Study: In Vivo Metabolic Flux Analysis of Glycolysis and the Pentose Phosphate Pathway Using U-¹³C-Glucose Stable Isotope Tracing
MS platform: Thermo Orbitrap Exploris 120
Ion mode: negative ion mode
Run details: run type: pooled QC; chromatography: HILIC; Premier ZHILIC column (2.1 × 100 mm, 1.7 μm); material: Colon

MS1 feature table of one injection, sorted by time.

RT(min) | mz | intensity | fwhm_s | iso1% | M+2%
5.57 | 420.9301 | 1.4e6 | 2 | 21 | 6
5.57 | 529.0184 | 9.9e5 | 2 | 17 | 23
5.57 | 325.0306 | 8.4e5 | 3 | - | -
5.57 | 435.0545 | 6.6e5 | 2 | 13 | -
5.57 | 547.0290 | 5.7e5 | 2 | - | -
5.57 | 302.9943 | 5.6e5 | 3 | - | -
5.57 | 321.0049 | 5.1e5 | 3 | - | -
5.57 | 201.0709 | 4.4e5 | 2 | 13 | -
5.57 | 511.0081 | 3.6e5 | 2 | - | -
5.57 | 547.0002 | 2.0e5 | 3 | - | -
5.57 | 282.0289 | 1.7e6 | 2 | 9 | -
5.57 | 111.0088 | 1.6e6 | 4 | 11 | -
5.57 | 328.0344 | 1.2e6 | 2 | 10 | 5
5.58 | 607.0214 | 7.9e5 | 1 | - | -
5.58 | 274.8722 | 6.5e5 | 1 | - | -
5.58 | 382.9606 | 5.8e5 | 1 | - | -
5.58 | 103.0037 | 4.7e5 | 4 | - | -
5.58 | 731.1346 | 4.3e5 | 1 | - | -
5.58 | 88.0404 | 3.4e5 | 19 | - | -
5.58 | 400.9711 | 2.4e5 | 1 | - | -
5.58 | 622.9959 | 2.4e5 | 1 | - | -
5.58 | 629.0031 | 2.4e5 | 1 | - | -
5.58 | 362.9863 | 1.5e6 | 1 | - | -
5.58 | 460.9633 | 9.2e5 | 1 | - | -
5.58 | 322.9845 | 5.1e5 | 2 | - | -
5.58 | 378.9602 | 4.7e5 | 1 | - | -
5.58 | 476.9372 | 4.4e5 | 1 | - | -
5.58 | 505.9785 | 3.6e5 | 4 | - | -
5.58 | 182.9969 | 2.8e5 | 3 | - | -
5.58 | 580.9224 | 2.3e5 | 1 | - | -
5.58 | 105.0193 | 2.0e5 | 3 | - | -
5.59 | 198.8932 | 6.6e5 | 5 | - | -
5.59 | 179.8844 | 4.6e5 | 5 | - | -
5.59 | 296.8202 | 4.3e5 | 1 | - | -
5.59 | 438.9813 | 3.6e5 | 1 | - | -
5.59 | 202.9690 | 3.3e5 | 6 | - | -
5.59 | 296.0082 | 2.7e5 | 7 | - | -
5.59 | 280.0133 | 2.3e5 | 1 | - | -
5.59 | 425.0075 | 2.2e5 | 1 | - | -
5.59 | 558.9402 | 2.1e5 | 1 | - | -
5.59 | 560.9037 | 2.5e5 | 1 | - | -
5.59 | 296.8948 | 2.0e5 | 2 | - | -
5.60 | 314.9054 | 1.3e6 | 3 | - | -
5.60 | 216.9284 | 1.2e6 | 3 | - | -
5.60 | 152.9864 | 7.5e5 | 2 | - | -
5.60 | 198.9179 | 6.9e5 | 3 | - | -
5.60 | 436.8278 | 4.8e5 | 2 | - | -
5.60 | 232.9024 | 3.3e5 | 4 | - | -
5.60 | 428.8470 | 2.6e5 | 3 | - | -
5.60 | 763.1912 | 2.2e5 | 2 | - | -
5.60 | 452.8017 | 2.1e5 | 2 | - | -
5.60 | 236.9027 | 1.4e6 | 3 | - | -
5.60 | 390.9002 | 1.0e6 | 2 | - | -
5.60 | 683.0538 | 8.1e5 | 2 | 16 | -
5.60 | 298.8584 | 6.3e5 | 2 | - | -
5.60 | 330.8793 | 5.8e5 | 3 | - | -
5.60 | 260.9391 | 4.9e5 | 2 | - | -
5.60 | 781.0308 | 4.6e5 | 2 | - | -
5.60 | 412.8822 | 3.5e5 | 2 | - | -
5.60 | 547.1212 | 3.3e5 | 3 | - | -
5.60 | 254.9133 | 3.2e5 | 3 | - | -
5.60 | 879.0072 | 3.1e5 | 2 | - | -
5.60 | 634.7454 | 2.8e5 | 2 | - | -
5.60 | 428.8561 | 2.5e5 | 3 | - | -
5.60 | 534.8050 | 2.5e5 | 2 | - | -
5.60 | 398.8861 | 2.4e5 | 2 | - | -
5.60 | 902.9535 | 2.1e5 | 2 | - | -
5.60 | 498.8489 | 2.0e5 | 2 | - | -
5.60 | 554.7788 | 2.0e5 | 2 | - | -
5.60 | 334.8797 | 1.8e6 | 2 | 5 | 5
5.60 | 191.0197 | 1.8e6 | 2 | - | -
5.60 | 487.1000 | 1.2e6 | 3 | 21 | -
5.60 | 488.8773 | 4.4e5 | 2 | - | -
5.60 | 610.7996 | 4.1e5 | 2 | - | -
5.60 | 586.8541 | 3.1e5 | 2 | - | -
5.60 | 80.9633 | 2.8e5 | 3 | - | -
5.60 | 203.0822 | 2.6e5 | 7 | - | -
5.60 | 732.7222 | 2.3e5 | 2 | - | -
5.60 | 976.9847 | 2.2e5 | 1 | - | -
5.61 | 326.9888 | 5.3e5 | 2 | - | -
5.61 | 448.9113 | 4.9e5 | 2 | - | -
5.61 | 350.9343 | 2.9e5 | 2 | - | -
5.62 | 174.9469 | 5.1e5 | 5 | - | -
5.62 | 645.9215 | 3.8e5 | 3 | - | -
5.62 | 743.8982 | 3.1e5 | 2 | - | -
5.62 | 711.1176 | 2.7e5 | 3 | - | -
5.63 | 509.9875 | 3.4e5 | 2 | - | -
5.63 | 719.9527 | 2.2e5 | 2 | - | -
5.63 | 203.0866 | 7.9e5 | 1 | - | -
5.63 | 322.0445 | 7.4e5 | 2 | 12 | -
5.63 | 1040.1687 | 2.7e5 | 2 | - | -
5.64 | 523.9991 | 1.4e6 | 3 | 16 | -
5.64 | 621.9758 | 6.3e5 | 2 | - | -
5.64 | 875.0334 | 3.8e5 | 2 | - | -
5.64 | 408.0117 | 3.0e5 | 2 | - | -
5.64 | 545.9810 | 1.5e6 | 3 | - | -
5.64 | 168.9812 | 1.2e6 | 1 | - | -
5.64 | 643.9578 | 8.3e5 | 3 | 16 | -
5.64 | 659.9325 | 3.9e5 | 2 | - | -
5.64 | 204.9990 | 3.1e5 | 2 | - | -
5.64 | 561.9553 | 5.9e5 | 2 | - | -
5.65 | 231.0275 | 4.9e5 | 2 | - | -
5.65 | 448.0040 | 3.8e5 | 2 | - | -
5.65 | 279.5665 | 2.8e5 | 2 | - | -
5.65 | 525.9468 | 2.0e5 | 2 | - | -
5.65 | 197.8950 | 1.6e6 | 3 | - | -
5.65 | 150.9707 | 2.0e5 | 2 | - | -
5.66 | 563.0319 | 8.0e5 | 2 | 19 | -
5.66 | 134.0472 | 7.5e5 | 5 | 12 | -
5.66 | 685.0065 | 4.0e5 | 1 | - | -
5.66 | 992.0767 | 3.5e5 | 2 | 47 | -
5.66 | 296.8201 | 2.0e5 | 3 | - | -
5.66 | 637.0576 | 8.7e5 | 2 | 21 | -
5.66 | 192.0179 | 5.4e5 | 1 | - | -
5.66 | 659.0395 | 3.5e5 | 2 | - | -
5.67 | 664.9731 | 7.3e5 | 2 | 30 | -
5.67 | 323.0285 | 7.2e5 | 2 | 13 | -
5.67 | 72.9931 | 6.7e5 | 5 | - | -
5.67 | 848.0935 | 3.0e5 | 2 | - | -
5.67 | 617.0184 | 2.9e5 | 2 | - | -
5.67 | 587.0288 | 2.9e5 | 2 | - | -
5.67 | 405.9823 | 2.5e5 | 4 | - | -
5.67 | 483.0312 | 2.2e5 | 1 | - | -
5.67 | 639.0006 | 2.2e5 | 1 | - | -
5.67 | 502.9203 | 2.1e5 | 2 | - | -
5.67 | 225.0074 | 2.0e5 | 3 | - | -
5.67 | 134.8946 | 2.0e5 | 4 | - | -
5.67 | 485.1018 | 6.6e5 | 2 | 18 | -
5.67 | 798.0654 | 3.6e5 | 2 | 31 | -
5.67 | 141.2631 | 2.8e5 | 2 | - | -
5.67 | 987.1178 | 2.7e5 | 1 | - | -
5.68 | 202.0788 | 1.6e6 | 10 | - | -
5.68 | 519.0412 | 1.5e6 | 3 | 8 | -
5.68 | 89.0244 | 1.4e6 | 5 | - | -
5.68 | 192.0180 | 1.2e6 | 2 | - | -
5.68 | 203.0866 | 1.1e6 | 3 | - | -
5.68 | 452.0476 | 7.5e5 | 2 | - | -
5.68 | 340.9370 | 4.5e5 | 2 | - | -
5.68 | 663.0837 | 3.2e5 | 2 | - | -
5.68 | 752.0587 | 3.0e5 | 2 | - | -
5.68 | 776.0834 | 2.3e5 | 1 | - | -
5.68 | 843.1355 | 1.1e6 | 2 | 21 | -
5.68 | 730.0769 | 9.8e5 | 2 | - | -
5.68 | 501.0309 | 8.0e5 | 2 | - | -
5.68 | 120.9809 | 6.0e5 | 2 | - | -
5.68 | 201.0710 | 5.3e5 | 8 | 12 | -
5.68 | 158.9391 | 2.7e5 | 2 | - | -
5.68 | 541.0235 | 2.6e5 | 2 | - | -
5.69 | 289.9949 | 1.7e6 | 2 | - | -
5.69 | 112.0517 | 7.2e5 | 4 | - | -
5.69 | 941.1120 | 5.2e5 | 2 | - | -
5.69 | 654.0815 | 2.8e5 | 2 | - | -
5.69 | 111.0088 | 1.1e6 | 4 | - | -
5.69 | 409.0432 | 5.0e5 | 2 | 16 | -
5.69 | 865.1178 | 2.7e5 | 2 | - | -
5.69 | 387.9717 | 2.5e5 | 2 | - | -
5.69 | 227.0231 | 2.2e5 | 2 | - | -
5.69 | 443.0463 | 2.0e5 | 3 | - | -
5.69 | 308.0055 | 7.8e5 | 3 | - | -
5.69 | 298.0238 | 6.8e5 | 2 | 10 | -
5.69 | 149.9867 | 4.1e5 | 2 | - | -
5.69 | 470.0582 | 3.8e5 | 2 | - | -
5.69 | 399.0463 | 3.6e5 | 2 | - | -
5.69 | 583.1988 | 3.5e5 | 2 | 61 | -
5.69 | 391.0326 | 2.3e5 | 3 | - | -
5.69 | 268.9160 | 2.2e5 | 2 | - | -
5.69 | 681.0941 | 2.0e5 | 1 | - | -
5.70 | 89.0244 | 1.4e6 | 4 | - | -
5.70 | 226.0391 | 7.4e5 | 2 | 9 | -
5.70 | 254.0340 | 3.8e5 | 2 | - | -
5.70 | 166.0180 | 3.7e5 | 2 | - | -
5.70 | 329.9874 | 2.2e5 | 4 | - | -
5.70 | 358.9476 | 1.9e6 | 1 | 9 | -
5.70 | 519.0522 | 3.7e5 | 2 | - | -
5.70 | 356.9993 | 3.5e5 | 2 | - | -
5.70 | 306.9400 | 2.3e5 | 2 | - | -
5.71 | 134.0176 | 1.3e6 | 2 | - | -
5.71 | 165.0405 | 7.5e5 | 4 | - | -
5.71 | 147.0299 | 3.0e5 | 7 | - | -
5.72 | 217.9891 | 3.0e5 | 3 | - | -
5.72 | 219.9781 | 8.8e5 | 3 | - | -
5.72 | 154.9656 | 3.8e5 | 2 | - | -
5.72 | 845.1072 | 3.2e5 | 2 | 15 | -
5.72 | 943.0839 | 3.1e5 | 2 | - | -
5.72 | 275.0217 | 2.5e5 | 5 | 12 | -
5.72 | 422.0499 | 2.1e5 | 2 | - | -
5.72 | 563.0691 | 2.0e5 | 2 | - | -
5.73 | 237.9887 | 1.2e6 | 3 | - | -
5.73 | 281.0309 | 1.1e6 | 2 | 7 | -
5.73 | 303.0129 | 9.4e5 | 3 | 5 | -
5.73 | 802.0651 | 5.0e5 | 2 | 15 | -
5.73 | 241.9601 | 4.7e5 | 3 | - | -
5.73 | 661.0460 | 4.6e5 | 2 | - | -
5.73 | 379.0077 | 3.4e5 | 2 | - | -
5.73 | 759.0227 | 3.3e5 | 2 | - | -
5.73 | 318.9868 | 3.3e5 | 3 | - | -
5.73 | 520.0270 | 3.2e5 | 2 | - | -
5.73 | 704.0883 | 3.1e5 | 2 | - | -
5.73 | 618.0038 | 3.1e5 | 3 | - | -
5.73 | 400.9897 | 2.8e5 | 3 | - | -
5.73 | 900.0421 | 2.6e5 | 2 | 16 | -
5.73 | 331.9477 | 2.5e5 | 4 | - | -
5.73 | 239.9371 | 2.4e5 | 3 | - | -
5.73 | 87.0087 | 6.1e5 | 10 | - | -
5.73 | 444.0320 | 2.4e5 | 2 | - | -
5.73 | 322.0446 | 1.5e6 | 2 | 9 | -
5.73 | 259.9707 | 5.9e5 | 4 | - | -
5.74 | 275.9446 | 2.2e5 | 4 | - | -
5.74 | 338.9887 | 9.4e5 | 12 | - | -
5.74 | 391.0552 | 4.1e5 | 2 | - | -
5.74 | 357.9475 | 2.2e5 | 4 | - | -
5.75 | 274.1409 | 2.2e5 | 3 | - | -
5.75 | 216.9285 | 2.2e5 | 5 | - | -
5.75 | 138.9707 | 5.4e5 | 1 | - | -
5.75 | 198.9179 | 3.1e5 | 3 | - | -
5.75 | 232.9762 | 2.7e5 | 3 | - | -
5.76 | 194.9058 | 7.5e5 | 2 | - | -
5.76 | 72.9931 | 5.6e5 | 10 | - | -
5.76 | 444.0912 | 4.9e5 | 2 | 13 | -
5.76 | 608.0544 | 3.9e5 | 2 | 21 | -
5.76 | 170.9391 | 3.5e5 | 3 | - | -
5.76 | 214.9289 | 2.5e5 | 2 | - | -
5.76 | 209.0302 | 2.2e5 | 5 | - | -
5.76 | 580.9866 | 2.2e5 | 2 | - | -
5.76 | 112.0517 | 5.7e5 | 2 | - | -
5.76 | 662.9891 | 2.6e5 | 2 | - | -
5.76 | 891.1138 | 2.5e5 | 2 | 31 | -
5.77 | 621.0375 | 1.1e6 | 2 | 20 | 5
5.77 | 261.0381 | 8.6e5 | 2 | 9 | -
5.77 | 565.0121 | 6.5e5 | 2 | 15 | -
5.77 | 467.0350 | 4.0e5 | 2 | 13 | -
5.77 | 243.0180 | 1.9e5 | 2 | - | -
5.77 | 236.9027 | 2.3e5 | 4 | - | -
5.78 | 138.9707 | 9.9e5 | 2 | - | -
5.78 | 94.9808 | 4.6e5 | 2 | - | -
5.78 | 126.9493 | 2.6e5 | 7 | - | -
5.78 | 358.9477 | 1.3e6 | 2 | 9 | 3
5.78 | 302.0647 | 6.7e5 | 2 | 7 | -
5.78 | 519.0521 | 4.9e5 | 2 | 15 | -
5.78 | 378.9812 | 3.8e5 | 2 | - | -
5.78 | 356.9993 | 3.1e5 | 2 | - | -
5.79 | 71.0139 | 1.8e6 | 3 | - | -
5.79 | 194.9058 | 1.6e6 | 2 | - | -
5.79 | 89.0244 | 1.2e6 | 3 | - | -
5.79 | 199.0013 | 3.3e5 | 3 | - | -
5.79 | 116.9286 | 1.1e6 | 7 | - | -
5.79 | 549.0627 | 4.8e5 | 2 | 15 | -
5.79 | 408.9916 | 2.1e5 | 2 | - | -
5.80 | 112.0517 | 5.6e5 | 5 | - | -
5.80 | 579.0733 | 2.5e5 | 2 | - | -
5.80 | 172.9547 | 2.1e5 | 4 | - | -
5.80 | 388.9582 | 1.9e6 | 2 | 11 | 3
5.80 | 75.0088 | 1.1e6 | 2 | - | -
5.80 | 282.0289 | 5.4e5 | 2 | - | -
5.80 | 96.9601 | 5.1e5 | 3 | - | -
5.80 | 200.9497 | 2.9e5 | 3 | - | -
5.80 | 172.9183 | 2.0e5 | 3 | - | -
5.81 | 306.9399 | 8.2e5 | 3 | - | -
5.81 | 274.8722 | 4.2e5 | 5 | - | -
5.81 | 100.9336 | 3.7e5 | 5 | - | -
5.81 | 522.9539 | 8.4e5 | 2 | 11 | -
5.81 | 165.0404 | 7.9e5 | 1 | - | -
5.81 | 693.0351 | 3.7e5 | 2 | 19 | -
5.81 | 538.9287 | 2.9e5 | 2 | - | -
5.81 | 207.0146 | 2.6e5 | 3 | - | -
5.82 | 502.9202 | 1.9e6 | 2 | 17 | 4
5.82 | 424.9768 | 1.0e6 | 3 | 10 | 4
5.82 | 806.9971 | 9.3e5 | 2 | 25 | 7
5.82 | 197.8950 | 4.1e5 | 6 | 16 | -
5.82 | 828.9792 | 2.4e5 | 2 | - | -
5.82 | 78.9584 | 2.2e5 | 3 | - | -
5.82 | 544.9359 | 2.1e5 | 3 | - | -
5.82 | 583.1992 | 2.0e5 | 4 | 60 | -
5.82 | 96.9601 | 6.8e5 | 2 | - | -
5.82 | 480.9722 | 6.3e5 | 2 | - | -
5.82 | 141.0169 | 4.5e5 | 9 | - | -
5.82 | 440.9509 | 4.1e5 | 3 | 13 | 11
5.82 | 418.9688 | 4.0e5 | 2 | 19 | -
5.82 | 323.0286 | 2.0e5 | 2 | - | -
5.83 | 766.0528 | 1.3e6 | 2 | 22 | 7
5.83 | 319.0436 | 1.1e6 | 3 | 12 | 4
5.83 | 178.8843 | 5.5e5 | 2 | - | -
5.83 | 788.0350 | 4.1e5 | 2 | 30 | -
5.83 | 209.0303 | 3.0e5 | 11 | - | -
5.83 | 268.9160 | 1.4e6 | 2 | 3 | 3
5.83 | 168.9909 | 1.4e6 | 2 | - | -
5.83 | 85.0295 | 5.9e5 | 1 | - | -
5.83 | 272.8832 | 2.6e5 | 5 | - | -
5.83 | 763.0655 | 2.3e5 | 2 | - | -
5.83 | 725.1087 | 1.5e6 | 2 | 26 | 8
5.83 | 71.0139 | 1.2e6 | 2 | - | -
5.83 | 173.0091 | 7.9e5 | 2 | - | -
5.83 | 384.0326 | 7.6e5 | 2 | 12 | -
5.83 | 482.0096 | 6.2e5 | 2 | 11 | -
5.83 | 747.0908 | 5.1e5 | 2 | 23 | -
5.83 | 457.1006 | 4.1e5 | 2 | 21 | -
5.83 | 400.0064 | 3.3e5 | 2 | - | -
5.83 | 363.0476 | 2.3e5 | 2 | - | -
5.83 | 497.9838 | 2.1e5 | 2 | - | -
5.84 | 194.9058 | 1.7e6 | 3 | - | -
5.84 | 165.0405 | 1.0e6 | 4 | - | -
5.84 | 461.9759 | 5.5e5 | 2 | 12 | -
5.84 | 195.9058 | 2.7e5 | 5 | - | -
5.84 | 435.1191 | 9.1e5 | 2 | 16 | -
5.84 | 189.0517 | 5.1e5 | 2 | 9 | -
5.85 | 87.0087 | 5.8e5 | 5 | - | -
5.85 | 643.0946 | 2.3e5 | 1 | - | -
5.85 | 130.0226 | 2.2e5 | 1 | - | -
5.85 | 141.0169 | 4.6e5 | 1 | - | -
5.85 | 545.1168 | 4.3e5 | 2 | 23 | -
5.85 | 203.0673 | 2.2e5 | 2 | - | -
5.86 | 71.0139 | 2.0e6 | 2 | - | -
5.86 | 728.1840 | 2.2e5 | 2 | 30 | -
5.87 | 387.1174 | 1.3e6 | 3 | 13 | 3
5.87 | 280.0356 | 5.3e5 | 5 | 8 | -
5.87 | 275.0216 | 2.9e5 | 5 | 13 | -
5.88 | 134.0176 | 1.2e6 | 4 | - | -
5.88 | 112.0517 | 5.2e5 | 15 | - | -
5.88 | 221.0602 | 3.7e5 | 4 | 9 | -
5.88 | 88.0404 | 3.6e5 | 2 | - | -
5.88 | 306.0766 | 1.6e6 | 5 | - | -
5.88 | 608.2120 | 1.0e6 | 4 | 21 | 5
5.88 | 132.0303 | 6.6e5 | 2 | 4 | 9
5.88 | 744.1455 | 2.2e5 | 4 | 22 | -
5.89 | 791.2780 | 6.8e5 | 3 | 26 | 8
5.89 | 87.0087 | 5.9e5 | 2 | - | -
5.89 | 829.2341 | 4.7e5 | 4 | 24 | 6
5.89 | 974.3439 | 2.2e5 | 3 | 32 | -
5.89 | 646.1681 | 7.2e5 | 4 | 17 | 6
5.89 | 813.2601 | 2.8e5 | 4 | 28 | -
5.90 | 89.0244 | 1.2e6 | 11 | - | -
5.90 | 72.9931 | 4.9e5 | 4 | - | -
5.90 | 630.1939 | 4.2e5 | 4 | 21 | -
5.90 | 146.0459 | 2.5e5 | 4 | - | -
5.90 | 141.0170 | 5.3e5 | 8 | - | -
5.90 | 88.0404 | 3.2e5 | 2 | - | -
5.91 | 203.1036 | 2.2e5 | 1 | - | -
5.91 | 122.9853 | 2.2e5 | 5 | - | -
5.91 | 480.1558 | 7.4e5 | 3 | 23 | -
5.91 | 147.0299 | 3.5e5 | 11 | 13 | -
5.91 | 196.0365 | 2.4e5 | 14 | - | -
5.92 | 173.0092 | 6.1e5 | 1 | - | -
5.92 | 236.9880 | 4.7e5 | 4 | - | -
5.92 | 87.0087 | 7.0e5 | 3 | - | -
5.92 | 154.9474 | 2.1e5 | 7 | - | -
5.92 | 203.1037 | 4.4e5 | 2 | 11 | -
5.92 | 147.0299 | 3.4e5 | 2 | - | -
5.93 | 196.0364 | 2.7e5 | 1 | - | -
5.93 | 98.9559 | 2.2e5 | 1 | - | -
5.93 | 165.0405 | 1.2e6 | 2 | - | -
5.93 | 536.0688 | 5.3e5 | 2 | 15 | -
5.93 | 197.0398 | 2.2e5 | 4 | - | -
5.94 | 313.0040 | 2.6e5 | 2 | - | -
5.94 | 294.9935 | 2.3e5 | 4 | - | -
5.95 | 280.0261 | 3.2e5 | 2 | - | -
5.95 | 561.0590 | 2.3e5 | 2 | - | -
5.95 | 377.9935 | 1.5e6 | 2 | 6 | 8
5.95 | 179.8825 | 9.8e5 | 1 | - | -
5.95 | 97.9595 | 5.3e5 | 2 | - | -
5.95 | 236.8837 | 3.5e5 | 2 | - | -
5.95 | 295.8936 | 3.5e5 | 2 | 12 | -
5.95 | 232.8834 | 3.3e5 | 2 | - | -
5.95 | 195.9268 | 2.4e5 | 2 | - | -
5.96 | 216.9094 | 1.1e6 | 2 | - | -
5.96 | 260.8395 | 2.8e5 | 2 | - | -
5.96 | 540.0558 | 4.6e5 | 2 | 11 | -
5.96 | 176.9169 | 4.1e5 | 2 | - | -
5.96 | 156.9269 | 3.4e5 | 3 | - | -
5.96 | 79.9573 | 2.3e5 | 2 | - | -
5.97 | 134.8947 | 4.8e5 | 5 | - | -
5.97 | 378.9718 | 2.7e5 | 2 | - | -
5.97 | 184.9856 | 2.2e5 | 1 | - | -
5.97 | 196.8853 | 1.3e6 | 3 | - | -
5.97 | 197.8854 | 2.1e5 | 2 | - | -
5.97 | 116.9286 | 1.3e6 | 5 | - | -
5.97 | 519.0522 | 6.2e5 | 2 | - | -
5.97 | 625.9366 | 4.5e5 | 2 | 12 | -
5.97 | 787.0212 | 2.9e5 | 2 | - | -
5.97 | 199.0013 | 2.2e5 | 2 | - | -
5.97 | 949.0839 | 2.1e5 | 2 | - | -
5.98 | 134.0472 | 6.2e5 | 2 | - | -
5.98 | 252.9147 | 3.1e5 | 3 | - | -
5.98 | 711.0373 | 3.0e5 | 1 | - | -
5.98 | 788.0008 | 2.8e5 | 1 | - | -
5.98 | 96.9696 | 1.7e6 | 3 | - | -
5.98 | 358.9477 | 1.6e6 | 2 | 7 | -
5.98 | 165.0404 | 1.5e6 | 1 | 6 | -
5.98 | 689.0544 | 1.4e6 | 2 | 14 | 4
5.98 | 196.8948 | 7.7e5 | 4 | - | -
5.98 | 231.1350 | 4.3e5 | 2 | - | -
5.98 | 766.0180 | 4.1e5 | 2 | 18 | -
5.99 | 192.0231 | 6.0e5 | 5 | - | -
5.99 | 284.9109 | 4.5e5 | 2 | - | -
5.99 | 243.0180 | 1.7e6 | 3 | 6 | 4
5.99 | 282.9530 | 1.1e6 | 2 | - | -
5.99 | 118.9986 | 3.7e5 | 7 | - | -
5.99 | 196.0365 | 2.8e5 | 9 | - | -
5.99 | 195.0331 | 2.6e5 | 8 | - | -
6.00 | 165.0405 | 1.9e6 | 3 | - | -
6.00 | 75.0088 | 2.8e5 | 6 | - | -
